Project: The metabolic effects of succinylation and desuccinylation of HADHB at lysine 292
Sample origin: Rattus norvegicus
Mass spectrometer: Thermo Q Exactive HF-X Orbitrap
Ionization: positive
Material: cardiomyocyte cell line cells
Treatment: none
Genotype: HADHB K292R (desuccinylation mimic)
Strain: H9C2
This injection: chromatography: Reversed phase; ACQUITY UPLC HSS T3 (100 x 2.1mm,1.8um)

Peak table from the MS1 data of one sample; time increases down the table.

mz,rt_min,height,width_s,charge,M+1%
203.1392,2.15,1.5e6,8,-,-
539.2904,2.15,9.9e5,4,-,-
596.9203,2.15,7.8e5,7,-,-
143.0816,2.15,7.7e5,15,-,-
137.0251,2.15,7.3e5,5,-,-
105.0340,2.15,6.9e5,5,-,-
392.1476,2.16,1.6e6,8,-,-
419.7415,2.16,9.5e5,4,-,-
98.0140,2.16,7.5e5,13,-,-
265.1696,2.18,3.2e6,5,-,-
258.6620,2.18,1.2e6,4,-,-
154.1227,2.18,1.1e6,7,-,-
146.9802,2.18,7.8e5,14,-,-
167.9985,2.18,7.3e5,22,-,-
233.6361,2.19,2.5e6,6,-,-
206.0404,2.19,1.0e6,54,-,-
169.1330,2.19,1.0e6,4,-,-
97.0766,2.19,9.7e5,4,-,-
330.0083,2.19,9.5e5,6,-,-
127.0869,2.19,7.7e5,25,-,-
370.8662,2.21,1.4e6,4,-,-
248.0847,2.21,1.1e6,7,-,-
121.0838,2.23,8.1e6,6,-,-
229.1551,2.23,3.0e6,12,-,-
111.0443,2.23,2.4e6,14,-,-
102.5359,2.23,2.4e6,34,-,-
270.1359,2.23,2.4e6,5,-,-
118.0733,2.23,2.3e6,6,-,-
94.0736,2.23,1.9e6,5,-,-
611.1828,2.23,1.1e6,194,-,-
123.0969,2.24,7.9e6,6,-,-
190.0842,2.24,4.1e6,7,-,-
134.0901,2.24,4.1e6,6,-,-
146.0914,2.24,3.6e6,5,-,-
208.1161,2.24,3.0e6,6,-,-
133.0843,2.24,2.6e6,7,-,-
164.1009,2.24,2.4e6,5,-,-
120.0765,2.24,2.4e6,6,-,-
254.0917,2.24,2.3e6,7,-,-
95.0798,2.24,2.1e6,7,-,-
162.1103,2.24,1.9e6,6,-,-
119.0798,2.24,1.3e6,5,-,-
152.1282,2.24,1.1e6,7,-,-
117.0666,2.24,1.0e6,6,-,-
132.0815,2.25,7.5e6,5,-,-
89.5073,2.25,6.8e6,176,-,-
174.0846,2.25,6.6e6,6,-,-
414.2189,2.25,6.4e6,4,1,27
157.0838,2.25,5.7e6,7,-,-
227.0786,2.25,5.1e6,6,-,-
160.0757,2.25,1.9e6,4,-,-
324.0695,2.25,1.9e6,6,-,-
376.5513,2.25,1.9e6,4,3,100
115.0544,2.25,1.7e6,6,-,-
172.0729,2.25,1.5e6,5,-,-
135.1005,2.25,1.4e6,7,-,-
142.0865,2.25,1.2e6,16,-,-
227.0602,2.25,9.0e5,33,-,-
95.0609,2.25,8.9e5,10,-,-
76.0649,2.25,8.4e5,16,-,-
170.0601,2.26,6.6e6,5,-,-
81.5211,2.26,6.3e6,258,-,-
130.0652,2.26,4.3e6,9,-,-
143.0733,2.26,3.1e6,4,-,-
142.0653,2.26,1.9e6,6,-,-
536.1650,2.26,1.7e6,94,-,-
350.7047,2.26,1.4e6,6,-,-
401.2519,2.28,1.6e6,4,-,-
371.1005,2.28,1.3e6,11,-,-
146.0193,2.28,1.1e6,147,-,-
163.1411,2.28,1.1e6,11,-,-
206.0404,2.29,1.3e6,49,-,-
150.0914,2.29,1.1e6,8,-,-
171.1378,2.29,9.4e5,57,-,-
709.1142,2.30,2.9e6,4,-,-
484.7435,2.30,1.4e6,4,-,-
86.0970,2.31,4.8e6,10,-,-
567.4876,2.31,4.2e6,7,-,-
944.1364,2.31,1.6e6,5,-,-
142.9483,2.31,1.3e6,31,-,-
256.0135,2.31,1.0e6,61,-,-
93.6024,2.31,9.9e5,16,-,-
106.0655,2.31,9.8e5,13,-,-
184.0832,2.31,9.2e5,22,-,-
708.8625,2.33,4.4e6,5,-,-
112.0762,2.33,2.3e6,13,-,-
231.1700,2.33,1.5e6,4,-,-
529.2750,2.33,1.3e6,6,-,-
129.0661,2.33,1.1e6,13,-,-
186.0763,2.33,1.0e6,4,-,-
219.1745,2.33,9.1e5,12,-,-
217.1800,2.33,9.0e5,23,-,-
139.9825,2.33,8.8e5,13,-,-
369.3518,2.33,8.5e5,29,-,-
156.0767,2.33,7.4e5,8,-,-
410.1058,2.34,5.9e6,7,1,18
97.9919,2.34,2.8e6,231,-,-
943.8109,2.34,2.6e6,6,-,-
143.0074,2.34,1.8e6,6,-,-
244.0119,2.34,1.6e6,5,-,-
112.1125,2.34,1.2e6,10,-,-
327.5115,2.34,9.6e5,5,-,-
169.9774,2.34,9.4e5,71,-,-
136.9403,2.34,8.8e5,20,-,-
103.0549,2.34,8.2e5,8,-,-
91.0549,2.35,7.4e6,9,-,-
141.0104,2.35,6.0e6,6,-,-
273.1685,2.35,5.1e6,5,-,-
256.1760,2.35,5.0e6,6,-,-
117.0575,2.35,4.3e6,6,-,-
618.8125,2.35,3.7e6,5,-,-
137.0152,2.35,3.1e6,4,-,-
222.0288,2.35,1.8e6,4,-,-
155.0393,2.35,9.5e5,5,-,-
251.0470,2.35,9.1e5,32,-,-
214.0886,2.35,8.5e5,8,-,-
302.1444,2.35,7.8e5,22,-,-
261.1304,2.36,7.8e6,6,-,-
84.0448,2.36,5.1e6,41,-,-
202.0666,2.36,2.2e6,7,-,-
241.0742,2.36,2.1e6,4,-,-
277.1048,2.36,2.0e6,4,-,-
101.0715,2.36,1.9e6,3,-,-
419.3165,2.36,1.2e6,23,-,-
112.0508,2.36,1.0e6,16,-,-
102.0594,2.36,9.8e5,5,-,-
328.0113,2.36,9.2e5,19,-,-
394.1346,2.36,8.4e5,17,-,-
102.0384,2.36,7.8e5,8,-,-
561.5349,2.38,2.9e6,4,2,55
618.5646,2.38,2.5e6,5,2,72
204.0869,2.38,6.4e5,19,-,-
561.2845,2.39,2.1e6,4,2,72
293.1832,2.39,2.0e6,4,-,-
537.1658,2.39,8.7e5,20,-,-
217.0474,2.39,6.2e5,21,-,-
261.1442,2.40,3.7e6,9,-,-
651.0728,2.40,2.2e6,4,-,-
130.4922,2.40,1.9e6,88,-,-
650.8234,2.40,1.7e6,2,2,109
495.2157,2.40,1.1e6,4,-,-
381.8618,2.40,8.1e5,3,-,-
229.1439,2.40,6.3e5,21,-,-
215.1266,2.40,5.8e5,26,-,-
676.3326,2.41,2.0e6,5,-,-
513.9361,2.41,2.0e6,4,3,95
119.0900,2.41,1.9e6,244,-,-
676.0880,2.41,1.5e6,5,-,-
249.1578,2.41,9.5e5,4,-,-
115.0391,2.41,6.8e5,29,-,-
141.0311,2.41,6.2e5,5,-,-
163.0754,2.41,5.1e5,5,-,-
227.1756,2.43,3.7e6,6,1,16
219.0798,2.43,1.8e6,6,-,-
590.7077,2.43,1.4e6,6,-,-
350.2112,2.43,1.3e6,4,-,-
284.6488,2.43,9.9e5,5,-,-
124.0395,2.43,9.7e5,76,-,-
210.0094,2.43,9.5e5,120,-,-
197.1282,2.43,8.3e5,7,-,-
167.9986,2.43,7.8e5,62,-,-
186.0760,2.43,7.3e5,99,-,-
115.0702,2.43,5.5e5,17,-,-
590.5087,2.44,1.4e6,5,-,-
451.1980,2.44,1.2e6,5,-,-
81.0535,2.44,9.3e5,13,-,-
153.0110,2.44,9.0e5,50,-,-
85.0513,2.44,8.6e5,20,-,-
85.0653,2.44,8.2e5,102,-,-
158.0129,2.44,6.8e5,14,-,-
131.0534,2.44,5.8e5,13,-,-
255.2320,2.44,5.2e5,14,-,-
594.1588,2.44,4.6e5,8,-,-
196.0689,2.44,4.6e5,5,-,-
901.3931,2.45,3.2e6,5,1,44
307.6971,2.45,1.4e6,4,-,-
590.3071,2.45,1.1e6,7,-,-
252.9971,2.45,7.7e5,29,-,-
244.1544,2.45,7.2e5,3,-,-
149.0962,2.45,6.8e5,19,-,-
82.0229,2.45,6.6e5,8,-,-
96.9224,2.45,6.4e5,17,-,-
203.9956,2.45,5.3e5,5,-,-
105.0338,2.45,5.2e5,15,-,-
191.0083,2.45,5.1e5,4,-,-
197.0791,2.45,4.9e5,7,-,-
428.0647,2.45,4.8e5,10,-,-
340.0633,2.45,4.6e5,8,-,-
102.0307,2.45,4.3e5,9,-,-
221.5766,2.46,1.9e6,6,-,-
295.0945,2.46,1.9e6,7,-,-
241.1725,2.46,1.8e6,5,-,-
221.1281,2.46,1.7e6,4,-,-
260.1519,2.46,1.3e6,5,-,-
185.1540,2.46,7.1e5,25,-,-
442.1466,2.48,1.9e6,6,-,-
571.3034,2.48,1.9e6,4,2,47
251.0002,2.48,1.0e6,79,-,-
155.0704,2.48,8.1e5,68,-,-
327.1483,2.48,7.1e5,4,-,-
